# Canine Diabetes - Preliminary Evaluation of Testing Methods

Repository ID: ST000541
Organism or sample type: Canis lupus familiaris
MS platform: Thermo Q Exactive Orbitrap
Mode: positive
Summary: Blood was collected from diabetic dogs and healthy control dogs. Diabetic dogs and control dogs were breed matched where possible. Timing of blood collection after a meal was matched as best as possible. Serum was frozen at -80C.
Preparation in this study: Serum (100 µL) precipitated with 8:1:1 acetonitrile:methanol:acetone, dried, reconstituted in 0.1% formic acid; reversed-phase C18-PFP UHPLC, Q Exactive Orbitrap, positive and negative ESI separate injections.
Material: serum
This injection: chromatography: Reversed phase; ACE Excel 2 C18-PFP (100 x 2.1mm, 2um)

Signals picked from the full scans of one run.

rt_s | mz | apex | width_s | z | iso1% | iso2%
125 | 280.0895 | 5.2e5 | 3 | - | - | -
125 | 128.0395 | 3.9e5 | 4 | - | - | -
125 | 248.0530 | 2.2e5 | 4 | - | - | -
126 | 135.5358 | 6.1e5 | 5 | - | - | -
126 | 269.0302 | 2.1e5 | 4 | 1 | 28 | -
126 | 101.5229 | 9.8e5 | 6 | - | - | -
126 | 92.5175 | 2.1e5 | 6 | - | - | -
126 | 145.0428 | 2.7e5 | 5 | - | - | -
126 | 485.1981 | 5.0e5 | 2 | 1 | 22 | -
126 | 166.0528 | 3.0e5 | 3 | - | - | -
126 | 166.0172 | 2.8e5 | 6 | - | - | -
126 | 202.9836 | 2.3e5 | 6 | - | - | -
127 | 188.0348 | 2.8e5 | 3 | - | - | -
127 | 167.0292 | 2.8e5 | 6 | - | - | -
127 | 193.0284 | 2.8e5 | 7 | - | - | -
127 | 97.9913 | 2.6e5 | 8 | - | - | -
127 | 113.5325 | 2.6e5 | 2 | - | - | -
127 | 455.1877 | 1.2e6 | 2 | 1 | 23 | 4
128 | 79.5196 | 1.8e5 | 3 | - | - | -
128 | 138.0523 | 3.7e5 | 2 | - | - | -
128 | 477.1693 | 7.9e5 | 2 | 1 | 23 | -
128 | 106.9921 | 1.7e5 | 2 | - | - | -
129 | 70.0126 | 1.1e6 | 3 | - | - | -
129 | 142.0857 | 7.6e5 | 3 | - | - | -
129 | 190.1177 | 4.6e5 | 3 | - | - | -
129 | 98.0599 | 1.8e5 | 4 | - | - | -
129 | 81.5206 | 7.4e5 | 3 | - | - | -
129 | 176.0656 | 3.5e5 | 5 | - | - | -
129 | 432.2373 | 3.1e5 | 2 | - | - | -
129 | 117.0740 | 2.1e5 | 4 | - | - | -
129 | 263.1957 | 7.6e5 | 3 | 1 | 20 | -
129 | 186.1122 | 2.6e5 | 4 | - | - | -
129 | 176.0908 | 2.1e5 | 2 | - | - | -
130 | 216.0536 | 7.0e5 | 4 | - | - | -
130 | 126.9895 | 1.7e5 | 2 | - | - | -
130 | 75.0311 | 3.2e5 | 3 | - | - | -
130 | 169.0332 | 2.7e5 | 2 | - | - | -
130 | 87.0933 | 2.5e5 | 3 | - | - | -
130 | 135.9452 | 2.5e5 | 9 | - | - | -
130 | 135.1091 | 2.1e5 | 4 | - | - | -
